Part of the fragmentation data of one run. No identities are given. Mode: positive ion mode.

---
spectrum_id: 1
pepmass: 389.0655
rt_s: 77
peak_list:
  116.9685: 32
  134.9789: 5
  152.9889: 2
  195.0363: 100
  329.0066: 1
  371.0548: 16
  389.0654: 6

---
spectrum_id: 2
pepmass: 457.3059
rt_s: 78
peak_list:
  59.0644: 100
  59.0845: 12
  195.0433: 17
  399.2518: 40
  399.2651: 32
  412.2867: 8
  439.2300: 8

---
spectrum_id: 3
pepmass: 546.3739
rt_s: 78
peak_list:
  86.1007: 3
  87.1009: 2
  104.1071: 5
  124.9981: 7
  177.1156: 2
  184.0730: 100
  185.0763: 46
  186.0777: 23
  237.0825: 2
  352.2784: 4
  485.2082: 4
  487.3008: 8
  503.2107: 4
  526.3293: 4
  528.3376: 10
  528.3649: 8
  544.6047: 5
  544.6229: 3
  544.6508: 4

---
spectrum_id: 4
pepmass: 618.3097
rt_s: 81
peak_list:
  104.1082: 7
  184.0704: 2
  185.0803: 1
  236.9802: 2
  267.1344: 1
  296.0556: 1
  319.2009: 7
  343.1825: 1
  424.3393: 1
  443.1934: 3
  455.1788: 1
  455.1985: 1
  499.2184: 2
  502.2649: 10
  558.2100: 1
  558.2852: 21
  559.1712: 1
  582.2800: 1
  618.3068: 100

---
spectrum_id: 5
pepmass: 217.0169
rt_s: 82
peak_list:
  98.9773: 5
  155.0690: 5
  217.0191: 100

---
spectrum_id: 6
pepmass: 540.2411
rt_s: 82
peak_list:
  192.9604: 3
  195.0384: 1
  343.1923: 13
  423.1660: 4
  467.1620: 2
  477.6899: 1
  479.1861: 100
  480.2143: 1
  497.1967: 2
  540.2399: 31

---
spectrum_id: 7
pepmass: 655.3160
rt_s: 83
peak_list:
  181.0240: 2
  250.2680: 2
  283.1064: 2
  369.1790: 8
  487.1199: 2
  543.1938: 22
  599.2543: 46
  614.1815: 2
  619.3839: 1
  653.2181: 3
  655.3168: 100

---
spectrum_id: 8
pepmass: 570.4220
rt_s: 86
peak_list:
  86.0957: 5
  104.1076: 8
  125.0000: 6
  184.0724: 100
  195.0358: 10
  211.0198: 6
  227.2005: 67
  231.0746: 9
  258.1111: 4
  265.1804: 4
  376.2467: 4
  376.3466: 3
  468.1653: 5
  497.1390: 8
  497.1646: 7
  510.3413: 4
  510.3661: 5
  552.3231: 7
  552.3539: 16
  553.3792: 8
  553.3936: 11
  570.4193: 59

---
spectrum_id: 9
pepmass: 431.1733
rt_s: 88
peak_list:
  83.0506: 1
  116.9694: 17
  134.9783: 3
  147.1154: 1
  152.9899: 4
  177.0229: 3
  195.0356: 64
  197.1280: 1
  215.1462: 2
  223.0506: 5
  237.0822: 100
  237.1237: 2
  243.0139: 3
  271.2015: 3
  319.0594: 2
  375.1132: 7
  431.1771: 52

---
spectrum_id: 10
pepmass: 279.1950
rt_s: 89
peak_list:
  57.0712: 3
  65.0422: 4
  98.9741: 6
  121.0305: 9
  135.0786: 2
  149.0232: 100
  149.0967: 2
  153.0883: 3
  158.9953: 4
  159.0327: 4
  163.0742: 3
  166.0624: 4
  173.0522: 6
  181.0846: 4
  183.0373: 2
  191.1437: 5
  201.0469: 33
  205.0854: 11
  209.1561: 6
  219.1379: 11
  237.1482: 95
  279.1959: 33

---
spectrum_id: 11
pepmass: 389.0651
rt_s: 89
peak_list:
  116.9683: 33
  134.9783: 5
  152.9901: 2
  195.0359: 100
  329.0074: 2
  371.0547: 17
  389.0649: 5

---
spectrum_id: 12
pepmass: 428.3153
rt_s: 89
peak_list:
  116.9686: 3
  116.9799: 2
  120.0808: 34
  149.0601: 1
  161.1323: 1
  166.0860: 44
  195.0349: 4
  267.1638: 100
  268.1649: 1
  270.1111: 1
  285.1711: 8
  308.1900: 12
  327.1833: 22
  327.2044: 2
  327.2217: 6
  368.2153: 2
  368.2427: 3
  368.2634: 2
  382.3105: 4
  387.2410: 2
  410.1961: 8
  428.3147: 64

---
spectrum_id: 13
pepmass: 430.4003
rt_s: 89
peak_list:
  59.0644: 75
  59.0881: 1
  60.8863: 2
  120.0826: 4
  121.0809: 3
  132.0619: 2
  166.0844: 5
  195.0368: 4
  267.1681: 10
  268.1698: 5
  269.1579: 9
  269.1741: 3
  370.2924: 3
  395.3200: 4
  430.4017: 100

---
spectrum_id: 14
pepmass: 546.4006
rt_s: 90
peak_list:
  71.0881: 1
  89.0612: 3
  121.0645: 2
  133.0856: 5
  147.0800: 1
  165.0906: 3
  177.1125: 4
  184.0730: 24
  209.1135: 1
  221.1402: 1
  247.2059: 4
  291.2311: 7
  315.1769: 1
  318.1851: 2
  335.2599: 3
  403.2322: 9
  485.3452: 1
  518.3735: 1
  528.3452: 3
  529.3727: 42
  544.6133: 1
  546.4000: 100

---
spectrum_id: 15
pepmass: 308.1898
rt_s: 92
peak_list:
  116.9725: 3
  195.0324: 3
  266.3305: 3
  267.1642: 100
  267.1933: 3
  285.1727: 8
  285.1988: 9

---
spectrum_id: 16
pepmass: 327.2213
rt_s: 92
peak_list:
  98.9800: 3
  102.0938: 3
  151.0515: 3
  152.0613: 5
  153.0693: 1
  159.1148: 2
  226.1391: 2
  228.1172: 1
  250.9943: 3
  267.1653: 100
  268.1702: 13
  285.1569: 2
  285.1697: 10
  309.2798: 5

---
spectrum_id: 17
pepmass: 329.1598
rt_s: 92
peak_list:
  57.0726: 2
  59.0822: 9
  98.9841: 29
  129.0195: 42
  139.0009: 22
  146.8706: 4
  171.0807: 22
  174.9913: 15
  185.0804: 28
  187.1128: 100
  195.0383: 16
  213.1290: 26
  227.1489: 31
  232.9886: 56
  250.9982: 9
  269.1878: 43

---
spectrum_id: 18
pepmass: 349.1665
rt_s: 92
peak_list:
  118.0870: 2
  118.0974: 2
  125.0300: 1
  195.0359: 1
  267.1622: 100
  285.1738: 12
  308.1920: 11
  331.2636: 1
  331.3027: 2
  331.9559: 2
  349.1668: 10

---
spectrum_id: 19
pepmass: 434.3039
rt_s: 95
peak_list:
  134.0644: 10
  136.0824: 8
  148.0714: 3
  148.0802: 3
  176.0669: 1
  178.0913: 2
  195.0386: 9
  220.0942: 4
  240.1721: 2
  316.1614: 2
  333.1961: 3
  361.1948: 2
  375.2658: 3
  393.3037: 5
  406.2953: 100
  434.3083: 45

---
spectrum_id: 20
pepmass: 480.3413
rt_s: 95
peak_list:
  134.0600: 13
  136.0816: 19
  195.0334: 2
  281.0541: 4
  420.2147: 7
  452.3365: 61
  452.3534: 40
  480.3403: 100

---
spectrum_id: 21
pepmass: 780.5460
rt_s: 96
peak_list:
  89.0591: 1
  104.1088: 1
  133.0872: 3
  177.1144: 2
  184.0686: 3
  195.0364: 1
  211.1311: 1
  261.2195: 2
  305.2475: 3
  518.3192: 2
  586.2299: 2
  623.3741: 3
  734.3940: 2
  745.4812: 1
  762.4638: 6
  762.4907: 2
  763.4260: 2
  763.5213: 18
  780.5441: 100

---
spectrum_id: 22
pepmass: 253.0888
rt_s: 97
peak_list:
  59.0638: 39
  88.9382: 2
  114.9532: 2
  116.9683: 70
  134.9788: 5
  134.9979: 1
  152.9882: 2
  195.0356: 100
  211.1186: 1
  253.0872: 11

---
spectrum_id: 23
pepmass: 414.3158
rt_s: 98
peak_list:
  56.0550: 4
  71.0872: 6
  85.1044: 6
  89.0623: 5
  104.0538: 16
  121.0650: 20
  133.0320: 19
  133.0880: 8
  147.0816: 3
  150.0583: 39
  165.0892: 14
  183.1000: 3
  209.1195: 8
  271.1519: 98
  291.2310: 12
  293.1841: 6
  294.1843: 12
  320.2992: 8
  366.2983: 23
  368.2964: 4
  396.0390: 3
  397.2959: 100

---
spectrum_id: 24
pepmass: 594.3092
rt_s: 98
peak_list:
  86.0974: 1
  104.1084: 7
  162.9453: 3
  184.0746: 4
  236.9820: 1
  282.0428: 1
  295.1934: 1
  400.3322: 1
  419.1857: 4
  419.2144: 1
  431.1888: 8
  433.2287: 1
  437.1942: 1
  449.1940: 2
  475.2095: 3
  478.2596: 9
  517.2153: 1
  534.2865: 14
  535.2316: 1
  535.2833: 1
  592.4427: 1
  594.3073: 100

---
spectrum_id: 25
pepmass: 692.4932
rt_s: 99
peak_list:
  89.0599: 4
  104.1086: 4
  133.0855: 4
  184.0716: 18
  185.0744: 3
  305.2440: 5
  479.3414: 5
  480.3444: 10
  496.3368: 19
  497.3409: 35
  498.3459: 77
  507.3617: 4
  528.3203: 3
  589.1726: 11
  589.1875: 6
  632.1772: 11
  632.2518: 5
  632.2890: 3
  674.4317: 2
  675.4678: 7
  675.4975: 6
  692.4882: 100

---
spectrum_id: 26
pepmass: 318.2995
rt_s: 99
peak_list:
  86.1019: 1
  88.0784: 9
  114.0951: 3
  118.9262: 1
  124.0875: 2
  132.1024: 10
  164.1092: 3
  184.0695: 5
  192.9597: 2
  216.9476: 5
  257.9695: 3
  277.0301: 4
  295.1969: 2
  300.2857: 2
  318.3022: 100

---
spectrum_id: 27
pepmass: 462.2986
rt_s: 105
peak_list:
  81.0734: 1
  95.0888: 1
  147.0656: 1
  155.0096: 1
  198.0533: 1
  247.2444: 2
  290.2840: 12
  308.2950: 13
  341.0177: 1
  388.2537: 1
  388.2699: 1
  427.3022: 1
  434.1554: 1
  444.2865: 14
  445.1181: 1
  445.1750: 1
  462.2980: 100

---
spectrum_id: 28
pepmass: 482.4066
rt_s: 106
peak_list:
  71.0884: 3
  85.1008: 2
  89.0614: 6
  133.0871: 6
  177.1129: 5
  195.1242: 2
  239.2383: 3
  283.1772: 14
  313.2839: 5
  339.2899: 17
  340.2946: 11
  341.2703: 58
  341.2956: 56
  341.3229: 2
  411.3229: 4
  429.3417: 9
  447.3482: 14
  464.3046: 3
  464.3745: 5
  465.3754: 100
  465.4155: 6
  482.4058: 75

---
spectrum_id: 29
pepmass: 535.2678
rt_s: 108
peak_list:
  59.0646: 23
  104.1081: 2
  147.0597: 1
  195.0341: 6
  232.9852: 3
  341.2242: 15
  341.2650: 2
  343.1977: 8
  363.1755: 4
  419.2306: 2
  441.9770: 3
  475.2647: 1
  475.2916: 7
  477.2179: 2
  477.2472: 3
  491.2824: 4
  517.2325: 2
  517.3737: 2
  533.6321: 1
  535.2709: 100

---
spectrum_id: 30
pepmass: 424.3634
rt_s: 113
peak_list:
  85.1034: 4
  89.0607: 6
  133.0858: 7
  149.0210: 5
  177.1127: 3
  230.2479: 9
  239.1479: 9
  239.1585: 3
  257.2437: 3
  281.1799: 5
  303.2180: 7
  304.2201: 33
  319.1920: 2
  321.2252: 4
  322.2360: 2
  323.1855: 56
  364.2469: 5
  364.2666: 3
  405.9885: 3
  407.1575: 5
  407.3396: 100
  408.9184: 6

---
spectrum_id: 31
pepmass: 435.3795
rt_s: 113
peak_list:
  59.0635: 30
  59.0711: 8
  83.0526: 6
  117.0102: 12
  135.0190: 5
  147.0206: 7
  159.0365: 4
  165.0319: 35
  169.0316: 4
  183.0417: 23
  195.0392: 8
  215.0859: 9
  229.0052: 53
  334.1703: 8
  352.1979: 6
  376.2621: 6
  377.2232: 6
  379.1069: 15
  394.2662: 14
  399.2042: 4
  433.8002: 4
  435.3803: 100

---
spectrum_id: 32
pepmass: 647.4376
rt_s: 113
peak_list:
  124.9990: 2
  184.0735: 26
  185.0763: 5
  232.9834: 3
  342.1331: 2
  342.1670: 7
  343.1952: 100
  367.0948: 3
  381.1470: 2
  452.3135: 3
  453.3176: 4
  463.3208: 1
  464.2990: 1
  559.3027: 11
  587.1618: 1
  587.2742: 12
  587.2907: 2
  588.2896: 5
  588.3639: 9
  629.3575: 4
  629.3845: 5
  629.4138: 6

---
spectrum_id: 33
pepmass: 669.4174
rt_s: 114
peak_list:
  146.9809: 21
  184.0716: 34
  379.2863: 5
  427.0123: 41
  477.2359: 5
  485.3174: 11
  486.3289: 87
  486.3590: 11
  610.3178: 67
  610.4136: 43
  616.1801: 100
  651.3755: 19
  651.4229: 60
  652.3052: 28
  660.9382: 13

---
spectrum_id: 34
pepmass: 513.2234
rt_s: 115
peak_list:
  146.8727: 2
  148.8896: 3
  232.9826: 22
  250.9926: 3
  319.1946: 15
  337.2053: 1
  393.1004: 1
  457.1521: 10
  513.2236: 100

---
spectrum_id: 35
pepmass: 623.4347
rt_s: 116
peak_list:
  104.1066: 2
  104.1170: 4
  184.0727: 20
  185.0755: 3
  343.1947: 100
  361.2172: 2
  429.2130: 2
  429.3036: 3
  461.2675: 2
  483.3214: 1
  492.3363: 2
  507.2586: 2
  510.3721: 1
  563.2832: 4
  571.8122: 1
  593.3137: 2
  605.2808: 3
  605.4022: 6
  621.4380: 3

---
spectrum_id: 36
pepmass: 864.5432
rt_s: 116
peak_list:
  104.1083: 7
  184.0719: 3
  504.2814: 4
  532.3161: 9
  537.3416: 2
  560.3009: 11
  584.2893: 5
  609.2244: 1
  760.6004: 5
  804.3478: 7
  804.3979: 1
  804.5508: 5
  811.5660: 4
  828.5413: 8
  829.5530: 12
  834.5306: 5
  846.4926: 5
  864.5442: 100

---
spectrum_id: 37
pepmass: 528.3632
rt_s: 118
peak_list:
  86.0979: 2
  104.1065: 8
  161.0178: 6
  184.0730: 5
  319.1905: 2
  334.1703: 8
  425.2737: 7
  427.0121: 7
  469.2603: 15
  469.2942: 30
  487.0202: 8
  487.1790: 8
  498.2951: 12
  500.2878: 34
  528.3553: 100

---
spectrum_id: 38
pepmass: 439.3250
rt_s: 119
peak_list:
  155.0110: 3
  266.2838: 25
  267.2874: 100
  284.2955: 11
  285.2979: 57
  297.1839: 5
  319.1956: 90
  320.2058: 2
  337.2052: 5
  353.2487: 19
  355.2753: 3
  364.2714: 3
  365.2673: 15
  379.2220: 8
  379.2538: 4
  396.2561: 5
  421.2916: 52
  422.3625: 4

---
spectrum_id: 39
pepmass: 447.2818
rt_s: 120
peak_list:
  59.0642: 1
  84.0805: 2
  116.9707: 8
  149.0265: 2
  195.0340: 8
  253.0878: 6
  253.1039: 7
  355.2687: 4
  371.0540: 2
  385.2696: 8
  403.2894: 26
  403.3253: 2
  421.3021: 4
  429.2596: 11
  447.2837: 100

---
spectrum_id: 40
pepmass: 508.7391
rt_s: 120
peak_list:
  100.1108: 16
  100.1185: 20
  104.1082: 73
  184.0679: 18
  184.0741: 75
  339.2975: 24
  367.2816: 100
  404.2933: 26
  448.2842: 41

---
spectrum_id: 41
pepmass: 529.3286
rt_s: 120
peak_list:
  60.0867: 1
  86.0986: 2
  104.1073: 14
  162.9456: 2
  184.0709: 2
  192.9584: 2
  216.9070: 1
  236.9825: 1
  240.1000: 2
  260.9238: 1
  316.9535: 3
  327.2904: 4
  445.2032: 2
  447.2933: 1
  489.2272: 5
  490.7989: 2
  492.2841: 3
  492.3404: 13
  499.7950: 6
  501.2952: 2
  527.6636: 2
  529.3315: 100

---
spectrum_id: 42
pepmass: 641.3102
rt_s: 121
peak_list:
  232.9831: 14
  447.2799: 3
  447.2968: 18
  623.2943: 17
  639.2939: 4
  641.3110: 100

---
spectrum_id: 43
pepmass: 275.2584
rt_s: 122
peak_list:
  57.0727: 19
  59.0520: 4
  71.0854: 13
  71.0939: 17
  85.1028: 9
  89.0585: 19
  89.0660: 5
  107.0725: 32
  107.0826: 5
  131.0543: 7
  131.0842: 5
  136.9463: 5
  147.0812: 5
  147.1222: 9
  154.9259: 11
  165.1245: 6
  205.1271: 6
  216.1207: 9
  256.9665: 62
  256.9952: 7
  266.1525: 7
  275.2556: 100

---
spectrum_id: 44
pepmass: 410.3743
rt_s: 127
peak_list:
  59.0633: 32
  59.0838: 2
  69.0730: 1
  71.0895: 2
  115.0723: 1
  149.0229: 10
  167.0348: 2
  216.1485: 2
  219.0634: 2
  237.1554: 1
  261.1462: 2
  293.2278: 1
  369.2110: 100
  387.2131: 2
  392.3569: 2
  393.2325: 6
  410.3740: 32

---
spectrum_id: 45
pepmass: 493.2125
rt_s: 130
peak_list:
  57.0742: 2
  147.1198: 1
  159.0798: 2
  193.0451: 2
  205.0416: 2
  215.1438: 4
  223.0530: 9
  226.9958: 1
  238.9923: 2
  243.1734: 2
  244.9953: 2
  245.0114: 1
  271.2065: 10
  279.1140: 9
  297.1292: 1
  320.0192: 1
  321.0301: 21
  335.1767: 18
  377.0924: 37
  432.9429: 2
  433.1538: 100
  493.2108: 2

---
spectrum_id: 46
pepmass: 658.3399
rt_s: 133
peak_list:
  116.9700: 4
  184.0750: 5
  195.0359: 44
  292.3036: 3
  441.2552: 3
  463.9834: 7
  464.3085: 13
  475.3484: 9
  499.3489: 6
  506.2951: 9
  596.3981: 5
  598.2973: 100
  598.3387: 12
  599.1417: 4
  599.3035: 14
  617.1776: 51
  622.3615: 4
  640.1937: 5
  640.2347: 4
  640.3703: 4
  641.3684: 6
  656.3410: 5

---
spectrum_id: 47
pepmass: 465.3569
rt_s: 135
peak_list:
  81.0726: 3
  155.0130: 7
  173.0187: 8
  292.3008: 19
  293.3037: 100
  295.2142: 5
  310.3119: 16
  311.3150: 52
  345.2055: 5
  373.2698: 3
  390.2809: 3
  391.2761: 15
  393.3006: 10
  424.2390: 4
  429.3169: 3
  429.3412: 10
  447.3047: 61
  447.3477: 8
  463.8434: 5

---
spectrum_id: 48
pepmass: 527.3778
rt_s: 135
peak_list:
  125.0035: 1
  137.1399: 1
  155.0095: 1
  184.0724: 24
  185.0750: 15
  186.0814: 18
  187.0776: 2
  342.3101: 27
  355.2981: 2
  422.2776: 10
  457.1491: 3
  467.1913: 1
  509.3244: 6
  509.3610: 1
  527.3818: 100

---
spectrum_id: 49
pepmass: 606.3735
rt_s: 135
peak_list:
  104.1061: 5
  146.9821: 6
  184.0707: 32
  217.0181: 12
  341.3013: 9
  350.0600: 41
  350.0958: 8
  395.3047: 5
  411.0464: 8
  443.2470: 9
  487.2783: 28
  490.3056: 5
  505.1720: 5
  505.2640: 9
  518.3197: 11
  545.1720: 7
  546.2825: 7
  546.3506: 100
  548.3510: 10
  565.2822: 14
  578.3401: 14
  606.3696: 72

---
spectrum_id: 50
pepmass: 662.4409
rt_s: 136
peak_list:
  163.0768: 5
  184.0729: 100
  364.1428: 5
  459.2181: 4
  477.3575: 25
  501.1188: 6
  503.2677: 4
  503.7479: 4
  521.3729: 24
  534.3051: 11
  561.1223: 6
  575.2604: 24
  575.2936: 4
  575.3606: 5
  602.1661: 67
  602.2560: 8
  602.2993: 15
  602.3400: 7
  603.3165: 4
  626.3780: 6
  644.3900: 29
  644.4185: 6

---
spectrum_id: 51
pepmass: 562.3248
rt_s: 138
peak_list:
  104.1057: 4
  104.1173: 3
  146.9826: 2
  162.9540: 4
  306.0144: 5
  390.2841: 1
  441.2083: 29
  441.2555: 2
  447.2196: 2
  457.2024: 2
  459.2014: 2
  459.2228: 4
  487.2724: 2
  487.3013: 2
  502.2626: 34
  503.2536: 20
  504.1910: 4
  506.2956: 4
  521.2448: 3
  521.2751: 7
  526.2612: 2
  562.3292: 100

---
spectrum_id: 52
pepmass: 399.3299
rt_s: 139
peak_list:
  59.0662: 3
  93.0706: 4
  97.0662: 3
  109.0663: 5
  133.0999: 2
  199.0680: 1
  279.2173: 21
  280.2175: 4
  281.2112: 3
  297.1997: 3
  298.1885: 7
  298.2095: 2
  298.2326: 3
  299.1786: 3
  310.2812: 1
  339.2375: 4
  339.2645: 9
  378.6761: 2
  381.3131: 7
  381.3270: 4
  381.3473: 5
  399.3251: 100

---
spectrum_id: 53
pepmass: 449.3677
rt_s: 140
peak_list:
  126.0483: 13
  155.0083: 3
  195.0388: 15
  271.1256: 4
  323.2211: 4
  346.3133: 9
  377.2062: 9
  428.7576: 100
  431.1077: 15
  449.3704: 58

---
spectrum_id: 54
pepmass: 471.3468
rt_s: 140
peak_list:
  184.0696: 3
  453.1848: 28
  471.3505: 100

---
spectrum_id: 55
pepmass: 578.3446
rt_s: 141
peak_list:
  71.0510: 6
  141.0571: 6
  184.0743: 100
  195.0379: 4
  215.0953: 24
  313.2689: 9
  341.3228: 6
  364.2575: 38
  393.3195: 7
  437.3225: 42
  516.3404: 8
  520.2824: 4
  560.3330: 12
  576.5389: 8
  578.3377: 49

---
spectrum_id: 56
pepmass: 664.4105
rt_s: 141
peak_list:
  104.1078: 27
  184.0717: 100
  184.0935: 18
  185.0767: 36
  195.0365: 19
  488.2909: 30
  547.3485: 100
  614.3950: 66

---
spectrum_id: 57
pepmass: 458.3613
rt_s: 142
peak_list:
  83.0880: 5
  105.0335: 10
  264.1620: 32
  336.3247: 27
  417.1581: 40
  458.3633: 100

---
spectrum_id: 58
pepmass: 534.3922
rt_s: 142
peak_list:
  59.0631: 9
  104.1076: 11
  166.0573: 13
  184.0729: 6
  534.3970: 100

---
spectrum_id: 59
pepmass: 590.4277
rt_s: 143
peak_list:
  129.0575: 25
  184.0745: 25
  195.0413: 5
  197.1183: 8
  215.1269: 29
  255.1948: 14
  301.2043: 13
  313.2823: 15
  341.2657: 50
  341.2820: 6
  343.1779: 9
  390.2763: 23
  429.2477: 16
  429.2646: 12
  489.2118: 3
  506.3696: 10
  524.3631: 3
  555.3849: 65
  555.4161: 24
  572.3737: 11
  573.4006: 69
  590.4207: 100

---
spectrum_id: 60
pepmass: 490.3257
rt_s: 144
peak_list:
  318.3184: 27
  336.3204: 15
  341.2966: 5
  407.2892: 6
  416.2879: 4
  429.2166: 4
  472.3169: 21
  472.3412: 9
  490.3316: 100

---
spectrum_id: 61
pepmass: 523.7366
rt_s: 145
peak_list:
  104.1092: 9
  125.0006: 2
  184.0733: 94
  341.2960: 6
  506.3643: 100

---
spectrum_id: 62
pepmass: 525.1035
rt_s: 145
peak_list:
  60.0851: 2
  86.0983: 5
  98.9866: 2
  104.1083: 22
  125.0007: 10
  163.0161: 2
  166.0637: 3
  184.0735: 100
  185.0777: 5
  258.1083: 3
  341.3058: 5
  342.3125: 2
  506.3612: 44
  507.3661: 18
  522.7115: 6
  522.7451: 3

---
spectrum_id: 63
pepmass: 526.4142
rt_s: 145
peak_list:
  86.0983: 5
  104.1081: 27
  105.1109: 11
  125.0004: 7
  184.0734: 100
  185.0762: 48
  186.0775: 33
  341.3056: 3
  343.3134: 5
  449.2941: 4
  508.3679: 61
  524.7147: 7

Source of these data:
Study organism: Homo sapiens/Rattus norvegicus
Method: QTOF positive mode
Study: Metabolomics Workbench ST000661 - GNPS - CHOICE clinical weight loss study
